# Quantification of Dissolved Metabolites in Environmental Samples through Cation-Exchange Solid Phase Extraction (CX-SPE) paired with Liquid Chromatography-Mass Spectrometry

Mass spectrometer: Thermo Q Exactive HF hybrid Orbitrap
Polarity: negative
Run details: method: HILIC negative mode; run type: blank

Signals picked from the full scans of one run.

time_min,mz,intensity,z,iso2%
14.38,255.101,6.4e4,-,-
14.38,232.084,6.1e4,-,-
14.38,176.046,6.0e4,-,-
14.38,126.030,5.9e4,-,-
14.38,104.024,5.6e4,-,-
14.38,188.094,5.6e4,-,-
14.38,242.105,5.4e4,-,-
14.38,94.040,5.4e4,-,-
14.38,188.083,5.2e4,-,-
14.38,189.041,5.0e4,-,-
14.38,219.089,4.9e4,-,-
14.38,170.047,4.8e4,-,-
14.38,121.059,4.8e4,-,-
14.38,199.074,4.8e4,-,-
14.38,218.068,4.7e4,-,-
14.38,215.094,4.5e4,-,-
14.38,176.057,4.3e4,-,-
14.38,207.089,4.2e4,-,-
14.38,244.084,4.2e4,-,-
14.40,79.956,1.7e5,-,-
14.40,285.965,6.1e4,-,-
14.41,61.996,2.7e5,-,-
14.41,168.981,6.4e4,-,-
14.43,100.490,2.5e5,-,-
14.43,262.961,2.1e5,-,-
14.43,100.986,1.7e5,-,-
14.43,171.983,1.6e5,-,-
14.43,328.933,1.6e5,-,-
14.43,374.953,1.3e5,-,-
14.43,368.926,9.4e4,-,-
14.43,223.995,6.5e4,-,-
14.45,158.975,6.1e4,-,-
14.45,61.027,5.7e4,-,-
14.46,61.002,2.2e5,-,-
14.46,434.898,9.7e4,-,-
14.46,156.996,9.2e4,-,-
14.46,424.963,6.6e4,-,-
14.49,95.013,9.6e4,-,-
14.49,312.965,5.5e4,-,-
14.51,194.906,1.9e5,-,-
14.51,125.899,8.8e4,-,-
14.51,151.039,4.3e4,-,-
14.53,122.035,3.1e5,-,-
14.56,182.009,1.5e5,-,-
14.56,256.087,4.3e4,-,-
14.56,250.037,4.2e4,-,-
14.63,122.035,2.6e5,-,-
14.64,204.497,1.3e5,2,-
14.64,150.962,8.5e4,-,-
14.64,216.934,6.4e4,-,-
14.64,256.927,6.3e4,-,-
14.66,125.899,6.8e4,-,-
14.67,210.004,5.5e4,-,-
14.69,66.009,2.4e5,-,-
14.69,289.950,5.0e4,-,-
14.72,180.078,5.0e4,-,-
14.74,61.996,3.2e5,-,-
14.74,210.972,3.2e5,-,-
14.74,122.035,2.6e5,-,-
14.74,224.906,2.3e5,-,-
14.74,110.969,1.2e5,-,-
14.74,200.965,1.1e5,-,-
14.74,209.976,8.3e4,-,-
14.74,366.928,5.5e4,-,-
14.74,252.902,4.5e4,-,-
14.76,107.986,1.7e5,-,-
14.76,330.871,8.7e4,-,-
14.76,159.031,8.0e4,-,-
14.76,340.932,5.8e4,-,-
14.76,243.088,5.5e4,-,-
14.76,186.988,5.5e4,-,-
14.76,370.864,4.2e4,-,-
14.79,287.954,9.6e4,-,-
14.79,348.917,4.4e4,-,-
14.79,292.894,4.3e4,-,-
14.80,216.981,1.9e5,1,-
14.80,262.954,1.6e5,-,-
14.80,90.991,7.5e4,-,-
14.80,350.869,5.6e4,-,-
14.80,406.831,4.2e4,-,-
14.82,264.899,1.2e5,-,-
14.82,114.935,1.1e5,-,-
14.84,260.874,1.9e5,-,-
14.84,154.062,4.9e4,-,-
14.84,348.870,4.9e4,-,-
14.85,300.866,7.1e4,-,-
14.85,402.805,5.8e4,-,-
14.87,478.791,8.2e4,-,-
14.87,500.773,6.2e4,-,-
14.87,269.944,4.9e4,-,-
14.89,336.860,2.5e5,-,-
14.89,61.116,1.9e5,-,-
14.89,270.940,1.9e5,-,-
14.89,456.809,1.8e5,-,-
14.89,69.008,1.4e5,-,-
14.89,76.987,8.6e4,-,-
14.89,181.328,8.5e4,-,-
14.89,226.003,7.9e4,-,-
14.89,612.829,7.5e4,-,-
14.89,142.040,7.0e4,-,-
14.89,180.942,6.7e4,-,-
14.89,61.027,6.5e4,-,-
14.89,81.952,5.9e4,-,-
14.89,229.084,4.8e4,-,-
14.89,152.035,4.4e4,-,-
14.89,141.030,4.3e4,-,-
14.89,135.019,4.2e4,-,-
14.90,180.981,1.5e5,-,-
14.90,150.030,9.5e4,-,-
14.90,230.105,4.3e4,-,-
14.92,61.001,2.9e5,-,-
14.92,308.049,1.4e5,-,-
14.92,218.905,1.1e5,-,-
14.92,156.056,1.1e5,-,-
14.92,139.969,6.6e4,-,-
14.92,199.062,6.1e4,-,-
14.92,131.043,5.4e4,-,-
14.92,255.101,5.4e4,-,-
14.92,95.983,5.0e4,-,-
14.92,122.071,4.7e4,-,-
14.92,147.056,4.2e4,-,-
14.93,409.002,1.1e5,-,-
14.93,195.927,9.7e4,-,-
14.93,61.027,7.0e4,-,-
14.93,175.937,6.3e4,-,-
14.93,598.741,5.7e4,-,-
14.95,120.937,1.3e5,-,-
14.95,134.915,1.0e5,-,-
14.95,528.952,9.4e4,-,-
14.95,210.992,8.8e4,-,-
14.95,169.051,7.8e4,-,-
14.95,157.012,5.3e4,-,-
14.95,97.207,5.2e4,-,-
14.95,226.074,4.9e4,-,-
14.96,95.951,1.2e5,-,-
14.96,254.912,1.1e5,-,-
14.96,684.972,9.6e4,-,-
14.96,176.933,8.9e4,-,-
14.96,330.893,7.8e4,-,-
14.96,648.901,7.5e4,-,-
14.96,61.036,6.6e4,-,-
14.96,227.104,5.4e4,-,-
14.96,434.827,4.3e4,-,-
14.98,218.944,9.5e4,-,-
14.98,196.932,9.4e4,-,-
14.98,96.712,6.4e4,-,-
14.98,101.035,6.2e4,-,-
14.98,61.009,4.7e4,-,-
15.00,492.880,1.0e5,-,-
15.00,61.017,1.0e5,-,-
15.00,196.976,6.7e4,-,-
15.00,227.100,5.6e4,-,-
15.00,239.982,4.1e4,-,-
15.00,233.155,4.1e4,-,-
15.01,253.915,1.2e5,-,-
15.01,314.878,9.3e4,-,-
15.01,61.027,5.6e4,-,-
15.01,768.850,5.5e4,-,-
15.01,166.998,5.2e4,-,-
15.01,330.961,4.5e4,-,-
15.03,191.019,2.1e5,-,-
15.03,215.997,7.0e4,-,-
15.03,348.903,6.9e4,-,-
15.03,212.132,6.6e4,-,-
15.03,576.758,6.2e4,-,-
15.03,500.773,4.8e4,-,-
15.03,374.900,4.4e4,-,-
15.04,230.997,2.6e5,-,-
15.04,238.892,2.2e5,-,-
15.04,358.842,1.4e5,-,-
15.04,184.991,1.3e5,-,-
15.04,132.029,1.1e5,-,-
15.04,203.056,1.0e5,-,-
15.06,114.994,1.4e5,-,-
15.06,176.986,1.3e5,-,-
15.06,380.823,8.9e4,-,-
15.06,262.954,4.3e4,-,-
15.08,260.874,1.7e5,-,-
15.08,104.024,7.1e4,-,-
15.08,402.805,6.5e4,-,-
15.09,366.838,5.1e4,-,-
15.11,300.866,9.1e4,-,-
15.11,235.954,6.0e4,-,-
15.13,190.965,9.1e4,-,-
15.14,216.981,3.3e5,-,-
15.14,66.009,2.6e5,-,-
15.14,224.906,2.4e5,-,-
15.14,138.019,1.1e5,-,-
15.14,79.029,7.3e4,-,-
15.14,76.987,6.8e4,-,-
15.14,406.831,4.3e4,-,-
15.14,137.054,4.2e4,-,-
15.16,149.054,4.1e4,-,-
15.19,264.899,1.7e5,-,-
15.19,208.934,1.4e5,-,-
15.19,139.006,1.1e5,-,-
15.19,436.836,5.5e4,-,-
15.21,61.027,5.1e4,-,-
15.24,286.913,6.2e4,-,-
15.26,232.925,1.2e5,-,-
15.26,210.932,5.3e4,-,-
15.31,174.954,9.7e4,-,-
15.31,240.881,4.5e4,-,-
15.34,195.051,5.3e4,-,-
15.35,155.946,5.2e4,-,-
15.37,101.023,9.6e4,-,-
15.39,61.996,2.5e5,-,-
15.39,243.993,1.2e5,-,-
15.44,205.073,7.6e4,-,-
15.45,114.935,9.5e4,-,-
15.45,206.047,8.5e4,-,-
15.47,61.997,2.8e5,-,-
15.47,200.986,1.1e5,-,-
15.49,98.024,2.5e5,-,-
15.49,61.017,8.4e4,-,-
15.49,132.867,6.7e4,-,-
15.49,211.074,5.3e4,-,-
15.49,150.970,4.6e4,-,-
15.50,330.872,9.8e4,-,-
15.50,167.993,6.6e4,-,-
15.52,90.009,3.2e5,-,-
15.52,141.000,1.4e5,-,-
15.52,183.067,1.1e5,-,-
15.52,158.047,1.0e5,-,-
15.52,117.020,9.5e4,-,-
15.52,142.040,8.3e4,-,-
15.52,230.105,6.7e4,-,-
15.52,185.046,6.2e4,-,-
15.52,199.074,5.6e4,-,-
15.52,229.084,5.3e4,-,-
15.52,132.039,4.5e4,-,-
15.52,168.077,4.4e4,-,-
15.52,182.047,4.4e4,-,-
15.52,220.084,4.3e4,-,-
15.52,215.094,4.2e4,-,-
15.52,218.105,4.2e4,-,-
15.52,242.105,4.2e4,-,-
15.52,207.088,4.2e4,-,-
15.52,148.062,4.1e4,-,-
15.54,108.039,8.3e4,-,-
15.55,113.035,1.1e5,-,-
15.55,61.027,6.0e4,-,-
15.55,115.050,4.2e4,-,-
15.57,61.004,4.8e4,-,-
15.60,189.040,1.4e5,-,-
15.60,114.935,9.7e4,-,-
15.65,89.013,1.1e5,-,-
15.65,146.965,5.0e4,-,-
15.67,173.009,4.6e4,-,-
15.70,125.899,7.7e4,-,-
15.72,173.957,1.2e5,-,-
15.72,232.084,4.1e4,-,-
15.73,156.056,8.9e4,-,-
15.75,339.905,5.3e4,-,-
15.75,134.864,5.0e4,-,-
15.75,143.035,4.7e4,-,-
15.75,156.943,4.5e4,-,-
15.75,346.873,4.1e4,-,-
15.76,113.023,4.3e4,-,-
15.78,84.044,4.2e4,-,-
15.80,195.992,1.1e5,-,-
15.83,188.094,4.3e4,-,-
15.85,175.024,2.1e5,-,-
15.85,164.895,8.9e4,-,-
15.85,161.894,8.8e4,-,-
15.85,236.871,6.5e4,-,-
15.85,239.872,5.6e4,-,-
15.86,61.002,1.5e5,-,-
15.86,237.872,1.0e5,-,-
15.86,242.873,5.4e4,-,-
15.88,162.893,2.0e5,-,-
15.88,240.871,1.4e5,-,-
15.88,160.892,1.3e5,-,-
15.88,61.027,5.4e4,-,-
15.90,159.893,1.2e5,-,-
15.90,238.871,1.2e5,-,-
15.90,234.872,9.2e4,-,-
15.91,66.009,2.7e5,-,-
15.91,94.004,7.7e4,-,-
15.91,158.893,7.5e4,-,-
15.93,117.020,6.6e4,-,-
15.95,156.894,1.2e5,-,-
15.99,138.019,1.2e5,-,-
16.01,194.940,6.8e4,-,-
16.01,61.027,5.6e4,-,-
16.01,239.141,4.3e4,-,-
16.06,61.004,6.1e4,-,-
16.08,117.020,8.1e4,-,-
16.08,199.074,5.4e4,-,-
16.08,226.074,5.2e4,-,-
16.08,172.071,4.9e4,-,-
16.08,240.089,4.4e4,-,-
16.08,224.094,4.3e4,-,-
16.08,131.043,4.1e4,-,-
16.13,272.019,5.6e4,-,-
16.14,141.000,1.2e5,-,-
16.14,170.047,4.9e4,-,-
16.14,241.085,4.9e4,-,-
16.16,116.982,9.4e4,-,-
16.16,232.084,4.3e4,-,-
16.17,111.055,1.8e5,-,-
16.17,134.072,9.9e4,-,-
16.17,161.083,7.7e4,-,-
16.17,440.861,5.8e4,-,-
16.17,217.073,4.2e4,-,-
16.19,61.001,3.1e5,-,-
16.21,212.130,5.3e4,-,-
16.21,93.045,4.3e4,-,-
16.24,117.018,3.3e5,-,-
16.27,139.937,5.7e4,-,-
16.29,161.009,1.1e5,-,-
16.29,111.937,4.5e4,-,-
16.29,187.098,4.1e4,-,-
16.32,272.884,1.3e5,-,-
16.32,136.891,6.3e4,-,-
16.34,195.906,1.4e5,-,-
16.34,242.105,4.2e4,-,-
16.36,118.926,5.5e4,-,-
16.37,61.996,2.6e5,-,-
16.37,110.939,1.0e5,-,-
16.37,61.017,8.9e4,-,-
16.37,227.104,5.8e4,-,-
16.39,192.911,5.6e4,-,-
16.39,61.036,5.4e4,-,-
16.44,109.941,8.2e4,-,-
16.44,218.105,4.4e4,-,-
16.47,155.036,7.5e4,-,-
16.47,115.029,6.9e4,-,-
16.47,131.044,4.4e4,-,-
16.47,160.070,4.4e4,-,-
16.47,199.074,4.2e4,-,-
16.50,61.027,6.5e4,-,-
16.59,61.996,2.6e5,-,-
16.59,181.976,5.8e4,-,-
16.60,133.040,1.5e5,-,-
16.60,227.105,7.2e4,-,-
16.60,101.035,6.8e4,-,-
16.62,144.056,1.7e5,-,-
16.62,136.942,1.5e5,-,-
16.62,242.990,7.1e4,-,-
16.65,426.861,4.2e4,-,-
16.67,61.036,5.4e4,-,-
16.67,153.030,4.3e4,-,-
16.68,98.966,4.1e4,-,-
16.70,237.090,5.5e4,-,-
16.72,141.000,1.4e5,-,-
16.72,94.040,4.9e4,-,-
16.72,131.043,4.1e4,-,-
16.73,61.027,5.7e4,-,-
16.75,258.922,6.9e4,-,-
16.77,212.018,7.3e4,-,-
16.78,214.081,2.5e5,-,-
16.80,61.001,2.9e5,-,-
16.80,191.019,2.8e5,-,-
16.80,218.068,4.1e4,-,-
16.81,141.000,1.3e5,-,-
16.81,147.019,9.4e4,-,-
16.81,212.130,6.9e4,-,-
16.83,240.089,4.4e4,-,-
16.86,152.046,1.3e5,-,-
16.86,146.055,7.6e4,-,-
16.86,159.031,7.1e4,-,-
16.86,199.074,6.1e4,-,-
16.86,211.074,5.2e4,-,-
16.86,217.073,5.1e4,-,-
16.86,219.089,4.6e4,-,-
16.86,119.035,4.1e4,-,-
16.88,131.993,1.3e5,-,-
16.88,212.018,6.8e4,-,-
16.93,141.000,1.2e5,-,-
16.93,298.914,6.2e4,-,-
16.95,183.988,3.4e5,-,-
16.98,113.035,1.3e5,-,-
16.98,94.004,1.1e5,-,-
17.03,220.936,5.7e4,-,-
17.03,61.027,5.1e4,-,-
17.03,138.987,4.5e4,-,-
17.05,96.976,3.2e5,-,-
17.05,242.176,4.5e4,-,-
17.06,61.002,1.8e5,-,-
17.09,61.027,5.6e4,-,-
17.11,183.067,9.9e4,-,-
17.11,125.899,6.2e4,-,-
17.11,143.035,5.7e4,-,-
17.13,84.044,4.6e4,-,-
17.13,226.074,4.4e4,-,-
17.14,143.915,8.6e4,-,-
17.19,90.009,3.3e5,-,-
17.19,89.013,1.2e5,-,-
17.19,141.000,1.1e5,-,-
17.19,192.911,5.6e4,-,-
17.21,168.041,4.2e4,-,-
17.23,198.954,1.1e5,-,-
17.23,196.903,5.5e4,-,-
17.23,137.054,4.3e4,-,-
17.24,134.894,3.3e5,-,-
17.24,117.928,3.0e5,-,-
17.24,99.925,1.5e5,-,-
17.24,136.891,9.9e4,-,-
17.24,178.903,4.3e4,-,-
